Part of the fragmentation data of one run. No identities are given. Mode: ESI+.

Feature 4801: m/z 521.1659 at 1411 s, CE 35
503.218  100
177.104  43
485.243  21
339.260  15
502.304  12
505.144  11
359.032  9
327.216  9
413.658  9
422.246  9
273.093  7
483.225  7
490.228  5
381.169  5
460.426  5
505.876  5
466.781  4
364.341  4

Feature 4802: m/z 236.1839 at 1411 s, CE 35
86.109  100
87.114  58
166.087  14

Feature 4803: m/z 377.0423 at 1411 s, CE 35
308.973  100
307.981  33

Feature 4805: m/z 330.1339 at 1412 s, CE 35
177.095  100
145.100  5

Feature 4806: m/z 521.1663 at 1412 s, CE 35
503.331  100
177.170  97
505.189  42
502.479  36
338.857  29
485.148  25
359.123  21
431.527  18
364.671  18
393.239  17
273.233  15
467.297  13
327.106  13
297.005  12
511.748  12
341.251  8
415.117  8
423.257  7

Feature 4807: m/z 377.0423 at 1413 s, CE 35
308.955  100
307.988  32

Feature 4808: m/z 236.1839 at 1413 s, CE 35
86.118  100
87.121  57
166.165  15

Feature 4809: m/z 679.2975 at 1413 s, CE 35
647.187  100
522.151  28
629.212  14
464.195  14
490.250  11
508.134  8
643.303  7
611.284  6
603.153  5
401.179  4
587.262  3

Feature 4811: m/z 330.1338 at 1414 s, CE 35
177.078  100
145.126  5

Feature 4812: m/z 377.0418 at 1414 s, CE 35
309.025  100
307.991  28

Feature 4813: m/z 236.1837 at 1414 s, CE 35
86.120  100
87.122  56
166.128  13

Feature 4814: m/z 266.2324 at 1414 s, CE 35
238.099  100
202.054  63
166.031  9
248.168  8
166.990  7
119.060  4
202.968  4
173.983  4
222.213  4
239.106  3

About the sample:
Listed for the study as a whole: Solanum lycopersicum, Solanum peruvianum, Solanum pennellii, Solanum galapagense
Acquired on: LTQ-FT (Thermo Fisher Scientific)
Run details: cultivar: LA3858; organism: Solanum peruvianum; tissue: fruit
Title: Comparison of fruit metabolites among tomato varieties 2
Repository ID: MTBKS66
